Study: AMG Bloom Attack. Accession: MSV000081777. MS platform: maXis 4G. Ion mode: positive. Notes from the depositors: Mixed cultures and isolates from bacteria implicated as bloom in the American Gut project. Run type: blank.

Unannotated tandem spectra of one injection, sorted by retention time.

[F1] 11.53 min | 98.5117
peaks = [(86.0079,156),(87.0045,725),(87.0344,41),(88.0232,66),(90.9450,41),(95.0088,54),(96.0091,999),(97.0079,227)]

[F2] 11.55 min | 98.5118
peaks = [(87.0029,610),(90.9484,94),(96.0088,999),(97.0089,170)]

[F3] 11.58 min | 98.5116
peaks = [(87.0040,593),(90.9482,112),(96.0099,999),(96.0386,69),(97.0102,278)]

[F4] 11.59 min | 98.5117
peaks = [(86.0070,213),(87.0027,886),(88.0010,81),(90.9444,90),(95.0209,56),(96.0091,999),(97.0092,179)]

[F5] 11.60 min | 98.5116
peaks = [(87.0047,999),(88.0057,150),(90.9456,138),(93.0906,46),(95.0098,172),(95.9325,54),(96.0089,937),(97.0093,80)]

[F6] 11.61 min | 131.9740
peaks = [(86.0932,988),(90.9053,712),(90.9458,436),(92.8691,382),(97.0096,722),(106.0078,361),(108.9133,765),(108.9560,457),(109.0179,351),(111.0238,999),(112.0185,361),(117.9367,510),(120.0265,616),(126.9237,425)]

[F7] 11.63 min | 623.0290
peaks = [(243.9386,335),(245.9357,675),(246.9207,356),(274.9380,270),(331.9520,467),(349.9634,358),(393.9716,304),(413.9798,279),(455.9913,347),(475.9905,324),(477.9867,476),(540.0045,591),(558.0201,442),(623.0312,999)]

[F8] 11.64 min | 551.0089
peaks = [(95.0115,209),(115.9637,269),(117.9597,209),(133.9699,999),(151.9784,401),(212.9219,209),(247.9309,188),(248.9124,170),(470.9886,233),(471.9785,281),(527.0070,200),(527.9924,251),(537.0011,165),(537.9940,200)]

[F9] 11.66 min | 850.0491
peaks = [(243.9468,80),(245.9363,145),(248.9198,112),(263.9485,59),(264.9364,74),(266.9200,63),(282.9255,56),(415.8934,62),(576.7609,72),(675.9984,104),(808.0016,999),(809.0175,196),(809.0762,60),(850.0468,157)]

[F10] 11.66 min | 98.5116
peaks = [(77.9981,50),(82.9950,90),(87.0052,348),(87.9992,153),(90.9484,121),(92.9496,61),(95.0106,66),(96.0085,999),(96.1340,82),(97.0091,345)]

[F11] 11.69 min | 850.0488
peaks = [(225.1641,43),(254.9735,59),(266.9337,85),(339.9517,57),(342.8817,41),(359.8657,41),(563.9550,66),(675.9899,120),(693.9671,54),(807.8536,45),(807.9200,59),(807.9995,999),(809.0013,193),(850.0399,89)]

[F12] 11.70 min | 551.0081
peaks = [(115.9633,732),(131.9709,224),(133.9698,999),(151.9831,307),(184.9476,184),(246.9176,206),(247.9295,397),(425.4973,180),(470.9871,220),(480.9920,386),(526.9926,519),(527.9957,310),(536.9932,782),(538.9861,198)]

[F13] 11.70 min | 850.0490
peaks = [(90.0085,59),(181.9944,51),(243.9247,67),(245.9338,75),(246.9093,55),(299.9293,84),(318.9949,53),(359.9456,59),(451.9541,63),(563.9629,90),(675.9865,122),(807.9990,999),(809.0103,162),(850.0560,75)]

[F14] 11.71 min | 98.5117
peaks = [(83.0374,87),(86.0072,71),(87.0034,538),(88.0037,145),(90.9446,55),(96.0089,999),(97.0102,221)]

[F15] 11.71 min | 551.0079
peaks = [(95.0113,313),(115.9643,606),(133.9725,999),(151.9780,369),(164.9787,229),(256.9656,197),(480.9847,525),(481.9973,213),(526.9901,209),(527.9930,369),(528.1902,205),(528.9861,180),(536.9960,293),(538.4960,205)]

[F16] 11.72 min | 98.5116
peaks = [(87.0021,968),(90.9469,214),(95.0123,235),(96.0076,999),(96.9330,65),(97.0079,693)]

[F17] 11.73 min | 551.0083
peaks = [(115.9636,495),(133.9670,681),(151.9807,420),(245.9435,728),(247.9365,458),(321.9239,458),(424.9823,541),(437.9734,392),(480.9954,607),(508.4900,430),(526.9849,383),(527.0192,486),(536.9933,999),(538.4965,467)]

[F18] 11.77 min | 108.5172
peaks = [(85.0079,74),(87.0029,999),(95.0125,337),(96.0086,972),(104.0182,68),(105.0127,142),(107.0165,77)]

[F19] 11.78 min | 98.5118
peaks = [(87.0032,351),(88.0458,79),(89.9510,43),(95.0117,43),(96.0093,999),(97.0086,510)]

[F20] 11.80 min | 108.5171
peaks = [(77.9961,78),(86.0066,71),(87.0030,553),(90.9068,58),(95.0102,226),(95.9432,97),(96.0081,999),(97.0078,103),(99.9466,120),(104.0163,116),(105.0137,252)]

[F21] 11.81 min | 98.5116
peaks = [(80.0124,69),(86.0571,82),(87.0037,578),(88.0038,156),(89.9674,46),(90.9475,130),(96.0085,999),(96.0479,74),(97.0081,376)]

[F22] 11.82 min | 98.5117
peaks = [(86.0080,124),(87.0026,169),(88.0057,120),(96.0078,632),(97.0098,999)]

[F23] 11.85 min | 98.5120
peaks = [(87.0051,442),(87.0672,168),(96.0090,808),(97.0117,999)]

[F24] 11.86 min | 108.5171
peaks = [(86.0044,140),(87.0031,527),(96.0087,999),(97.0147,179),(105.0133,285),(106.0145,366)]

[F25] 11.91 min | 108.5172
peaks = [(86.0056,204),(87.0047,204),(94.0105,86),(96.0084,999),(98.0106,66),(98.9503,59),(105.0132,104),(106.0172,114),(107.0159,55)]

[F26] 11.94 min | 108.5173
peaks = [(82.0611,71),(86.0097,41),(87.0020,304),(94.0120,92),(95.0115,71),(96.0086,999),(97.0104,73),(98.0106,76),(103.0187,92),(105.0114,290),(106.0142,290)]

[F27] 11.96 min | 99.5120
peaks = [(83.0476,45),(87.0041,138),(88.0037,218),(89.0030,56),(96.0079,192),(96.9833,45),(97.0079,999),(98.0068,301)]

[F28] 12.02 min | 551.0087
peaks = [(95.0152,212),(115.9615,240),(117.9579,497),(133.9736,918),(135.9719,443),(321.9334,298),(451.9473,190),(471.9803,262),(480.9977,542),(527.9938,750),(536.9958,999),(537.9968,298),(539.4958,267),(548.4922,262)]

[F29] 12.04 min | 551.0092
peaks = [(95.0084,244),(115.9626,277),(117.9607,259),(133.9722,314),(247.9343,284),(250.9123,254),(424.9838,187),(471.9767,234),(480.9836,349),(527.9960,267),(528.4988,202),(536.9966,999),(537.5014,167),(537.9987,271)]

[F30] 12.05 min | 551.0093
peaks = [(95.0104,515),(115.9636,662),(133.9719,407),(245.9411,276),(247.9296,353),(471.9920,282),(480.9848,999),(481.5005,491),(527.9994,690),(528.9888,350),(536.9977,720),(537.4968,400),(538.0077,585),(538.4980,276)]

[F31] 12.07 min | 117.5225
peaks = [(74.9393,156),(75.9232,104),(76.9317,855),(77.9299,139),(94.0100,156),(94.9429,999),(95.9353,156),(95.9473,185),(96.9439,150),(102.9465,167),(104.9442,196),(109.9396,104),(111.9599,116),(115.9519,116)]

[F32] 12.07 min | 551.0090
peaks = [(115.9638,671),(117.9600,333),(133.9747,676),(245.9373,478),(247.9302,594),(319.9260,357),(451.4778,400),(453.9521,381),(471.9893,743),(481.4972,517),(536.9971,999),(537.9948,405),(538.4927,439),(545.9542,352)]

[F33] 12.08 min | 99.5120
peaks = [(87.0039,51),(88.0033,118),(89.0026,46),(92.9480,41),(96.0088,108),(97.0096,999),(98.0069,176)]

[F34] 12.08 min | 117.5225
peaks = [(75.9353,196),(76.9337,999),(94.9416,700),(97.0077,162),(104.0154,201),(104.9477,93),(106.0146,279),(112.9534,318),(115.9682,215)]

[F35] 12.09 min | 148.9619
peaks = [(92.9025,77),(115.9555,50),(116.9756,325),(118.9670,44),(123.0916,57),(135.9675,64),(136.9410,67),(144.9167,64),(148.9619,999)]

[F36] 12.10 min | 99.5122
peaks = [(87.0037,60),(88.0041,148),(96.0087,131),(97.0096,999),(98.0069,207)]

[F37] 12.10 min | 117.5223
peaks = [(74.9380,283),(75.9209,130),(76.9332,615),(92.9431,86),(93.9470,127),(94.0114,145),(94.9432,999),(95.9419,112),(102.9485,67),(104.0164,41),(104.9336,71),(105.0175,149),(111.9614,130),(112.9538,291)]

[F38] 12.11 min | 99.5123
peaks = [(87.0035,81),(88.0025,96),(96.0088,133),(97.0092,999),(98.0079,146)]

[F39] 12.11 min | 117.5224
peaks = [(75.9365,89),(76.9330,999),(94.9432,482),(95.9456,79),(104.9383,162),(110.9580,266),(112.9545,650),(113.9519,84),(114.0249,182),(115.9052,98),(115.9640,103)]

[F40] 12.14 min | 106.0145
peaks = [(79.0527,706),(87.9060,999),(95.0083,341),(103.0540,487),(104.0216,755)]

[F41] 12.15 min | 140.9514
peaks = [(75.9291,74),(113.9646,111),(115.9622,240),(116.9608,65),(117.9753,102),(118.9690,537),(128.9527,194),(130.9805,106),(132.9910,111),(133.9299,116),(140.9504,999)]

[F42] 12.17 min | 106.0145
peaks = [(87.0023,509),(95.0128,581),(95.0494,345),(106.0131,999)]

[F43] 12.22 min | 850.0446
peaks = [(236.9589,54),(243.9321,59),(246.9206,80),(299.9329,53),(319.9351,54),(384.7537,56),(411.9375,69),(462.0121,57),(577.1555,53),(641.9888,53),(675.9799,113),(808.0048,999),(809.0077,116),(850.0473,147)]

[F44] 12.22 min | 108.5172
peaks = [(86.0058,160),(87.0035,865),(87.0687,65),(95.0106,114),(96.0087,999),(97.0089,258),(98.0117,119),(104.0172,70),(105.0140,343),(106.0123,49)]

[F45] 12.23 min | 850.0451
peaks = [(212.9183,61),(235.9774,51),(245.9456,88),(248.9211,67),(299.9262,61),(449.9448,61),(563.9751,69),(675.9689,158),(695.9836,101),(808.0040,999),(808.4019,61),(809.0004,137),(845.7621,54),(850.0499,123)]

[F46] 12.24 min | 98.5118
peaks = [(87.0041,265),(88.0052,49),(89.9513,43),(90.9470,49),(95.0109,163),(96.0093,999),(97.0092,488)]

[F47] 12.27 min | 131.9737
peaks = [(77.0147,189),(86.0940,339),(88.0050,161),(90.9007,372),(97.0098,633),(106.0131,999),(109.0204,183),(110.0117,166),(111.0230,333),(112.0197,355),(116.9696,239),(118.0527,166),(121.0230,161),(131.9760,350)]

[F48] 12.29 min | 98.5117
peaks = [(77.9976,42),(87.0027,591),(88.0029,80),(88.0230,72),(88.9505,49),(90.9484,61),(95.0097,101),(96.0087,999),(97.0096,275)]

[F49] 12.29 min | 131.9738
peaks = [(86.1000,215),(88.9988,255),(90.9459,255),(97.0101,999),(106.0174,274),(107.0108,144),(108.9851,176),(109.0189,137),(111.0186,575),(115.0189,229),(115.9630,163),(117.9687,163),(120.0288,215),(121.9650,150)]

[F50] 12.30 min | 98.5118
peaks = [(77.9998,85),(87.0042,420),(88.0042,64),(88.0264,50),(96.0086,999),(97.0099,238)]

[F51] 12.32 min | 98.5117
peaks = [(86.9827,44),(87.0037,508),(90.9473,49),(96.0093,999),(97.0087,202)]

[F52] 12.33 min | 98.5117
peaks = [(87.0032,756),(88.0041,102),(88.0226,82),(95.0100,41),(96.0091,999),(97.0079,190)]

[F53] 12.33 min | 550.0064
peaks = [(74.9333,214),(95.0080,342),(115.9602,512),(133.9724,999),(151.9751,256),(175.9871,297),(245.9328,204),(247.9346,477),(431.4814,180),(507.4976,225),(526.9873,453),(536.9994,366),(537.5031,239),(545.9454,190)]

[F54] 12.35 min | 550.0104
peaks = [(113.9643,226),(115.9599,867),(133.9727,999),(151.9808,781),(246.9178,260),(247.9309,563),(470.9828,307),(471.9836,290),(480.9828,333),(498.5058,320),(507.4984,282),(526.9983,269),(528.9924,478),(536.9938,828)]

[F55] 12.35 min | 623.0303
peaks = [(212.9184,258),(243.9412,461),(245.9363,788),(247.9288,333),(288.9290,232),(289.9447,281),(331.9536,351),(393.9694,533),(455.9897,237),(475.9925,478),(477.9965,351),(539.9959,458),(558.0153,339),(623.0330,999)]

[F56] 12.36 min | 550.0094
peaks = [(115.9599,584),(133.9688,999),(151.9802,345),(229.9142,117),(246.9156,207),(247.9311,160),(250.9129,115),(453.9541,127),(480.9956,220),(481.4962,125),(526.9927,207),(527.9933,190),(536.9985,135),(545.9562,127)]

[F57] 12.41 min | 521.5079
peaks = [(149.9470,175),(212.9155,154),(242.0524,158),(246.9016,162),(247.9322,162),(350.9754,196),(380.8916,158),(386.6955,175),(395.4876,366),(395.9808,158),(399.3160,162),(451.4990,350),(498.4980,179),(507.4973,999)]

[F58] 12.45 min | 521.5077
peaks = [(185.9479,244),(224.8440,184),(234.9624,174),(247.9314,224),(345.2261,229),(429.4066,174),(442.4816,676),(443.8540,164),(451.4905,999),(452.2889,229),(454.9302,199),(498.4966,214),(507.4959,696),(507.8364,179)]

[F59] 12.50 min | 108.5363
peaks = [(86.0049,100),(87.0040,882),(95.0114,87),(96.0090,999),(98.0083,51),(104.0159,106),(105.0137,177),(107.0141,44)]

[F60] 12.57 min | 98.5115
peaks = [(87.0036,714),(90.9479,45),(95.0111,55),(96.0086,999)]

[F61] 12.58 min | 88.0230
peaks = [(77.9983,999),(86.0085,809),(86.0405,928)]

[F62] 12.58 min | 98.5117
peaks = [(86.0053,66),(87.0037,535),(95.0105,69),(96.0087,999)]

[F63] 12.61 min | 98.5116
peaks = [(87.0039,523),(95.0104,47),(96.0089,999)]

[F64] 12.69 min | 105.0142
peaks = [(77.0403,423),(79.0550,999),(86.9382,389),(95.0379,338),(103.0172,593),(103.0522,440)]

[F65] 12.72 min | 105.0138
peaks = [(79.0546,999),(94.0135,491),(95.0441,525),(96.0118,982),(97.0077,305),(99.0256,830),(103.0546,847)]

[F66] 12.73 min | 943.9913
peaks = [(129.0995,75),(197.1432,88),(315.0574,90),(432.7630,73),(468.3642,80),(513.7811,110),(663.7836,73),(697.4005,80),(703.0952,90),(780.6743,83),(793.2764,95),(809.7898,95),(845.3723,83),(944.0029,999)]

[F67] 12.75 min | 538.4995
peaks = [(217.2579,100),(246.9133,106),(247.9349,209),(395.4776,165),(401.9609,100),(442.4851,188),(451.4917,494),(451.6559,106),(472.8086,106),(480.7025,103),(498.4903,470),(498.9918,238),(507.5030,999),(508.0072,194)]

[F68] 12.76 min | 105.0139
peaks = [(79.0529,581),(90.0190,999),(90.0652,244),(94.0100,418),(94.9422,279),(102.0175,325),(103.0172,697),(103.0492,197)]

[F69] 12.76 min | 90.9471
peaks = [(79.0167,146),(87.0060,652),(88.0244,999),(89.0038,250),(90.9484,445)]

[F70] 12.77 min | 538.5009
peaks = [(133.9710,126),(175.9930,114),(231.9167,93),(247.9319,190),(442.4879,159),(446.7110,100),(451.4917,434),(451.9922,140),(460.4864,119),(475.1075,104),(498.4913,446),(498.7051,119),(498.9948,95),(507.4973,999)]

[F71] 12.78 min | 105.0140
peaks = [(90.0206,999),(95.9941,302),(99.0256,364),(103.0441,354),(105.0153,364)]

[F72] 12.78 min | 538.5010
peaks = [(185.9508,120),(245.9344,120),(247.9286,180),(342.8992,123),(442.4912,137),(451.4999,402),(451.9948,123),(473.7104,120),(483.3624,120),(498.4931,814),(498.9845,126),(507.5018,999),(507.7927,137),(509.9987,134)]

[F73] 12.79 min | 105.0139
peaks = [(79.0519,515),(90.0195,999),(96.0082,431),(99.0240,463),(103.0516,663)]

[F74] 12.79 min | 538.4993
peaks = [(125.0001,193),(245.9348,320),(247.9371,416),(404.4833,289),(451.4927,403),(461.8227,193),(479.9538,166),(485.7657,162),(498.4910,526),(507.4974,999),(507.9995,219),(515.0192,180),(519.0139,162),(519.5679,162)]

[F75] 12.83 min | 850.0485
peaks = [(182.9659,42),(245.9356,101),(299.9279,57),(318.9270,43),(319.9351,46),(523.9523,59),(543.9730,63),(627.9835,48),(675.9706,154),(676.9755,59),(704.5748,40),(807.9166,64),(808.0001,999),(809.0015,162)]

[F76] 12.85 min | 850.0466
peaks = [(152.9742,51),(175.9885,55),(227.9249,77),(245.9151,54),(299.9274,64),(319.9365,57),(451.9607,55),(471.9857,58),(675.9738,137),(692.2135,50),(789.9778,58),(807.9968,999),(809.0045,208),(850.0438,179)]

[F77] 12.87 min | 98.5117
peaks = [(86.0059,77),(87.0035,832),(90.9471,56),(96.0082,999),(97.0108,65)]

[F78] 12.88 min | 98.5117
peaks = [(86.0065,82),(87.0036,548),(96.0083,999)]

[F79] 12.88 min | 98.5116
peaks = [(87.0029,559),(90.9483,49),(95.0112,76),(96.0091,999),(97.0107,47)]

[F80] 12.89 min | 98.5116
peaks = [(87.0044,574),(90.9469,53),(96.0087,999)]

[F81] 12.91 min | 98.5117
peaks = [(87.0039,704),(88.9506,41),(90.9471,51),(95.0097,103),(96.0093,999)]

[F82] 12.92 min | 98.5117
peaks = [(87.0035,592),(88.0037,42),(95.0103,75),(96.0091,999)]

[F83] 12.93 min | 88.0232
peaks = [(86.0059,999)]

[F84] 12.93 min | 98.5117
peaks = [(77.9966,41),(87.0047,475),(90.9480,129),(95.0107,46),(96.0089,999)]

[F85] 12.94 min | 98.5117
peaks = [(86.0051,156),(87.0042,487),(89.9917,42),(90.9458,90),(95.0114,109),(96.0087,999)]

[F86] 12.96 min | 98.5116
peaks = [(80.0105,47),(86.0069,84),(87.0039,497),(88.0028,46),(90.9467,91),(95.0125,115),(95.9011,41),(96.0092,999)]

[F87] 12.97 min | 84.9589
peaks = [(84.0480,999)]

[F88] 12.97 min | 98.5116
peaks = [(86.1089,46),(87.0041,999),(88.9510,94),(90.9455,89),(95.0111,74),(95.9655,46),(96.0095,988)]

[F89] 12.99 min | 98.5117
peaks = [(77.9973,101),(87.0030,772),(96.0082,999),(96.0425,69),(97.0088,65)]

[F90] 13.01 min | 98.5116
peaks = [(86.0044,49),(87.0041,586),(90.9457,85),(96.0086,999)]

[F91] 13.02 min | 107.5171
peaks = [(86.0061,526),(86.0539,53),(87.0027,140),(88.9045,82),(93.0215,201),(95.0109,999),(96.0081,255),(97.0067,95),(97.9510,66),(104.0207,123),(106.0140,107)]

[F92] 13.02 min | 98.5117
peaks = [(86.0048,110),(87.0059,999),(88.9533,76),(89.9363,100),(90.9449,62),(94.0137,155),(95.0084,55),(95.9820,114),(96.0074,830),(97.0079,76)]
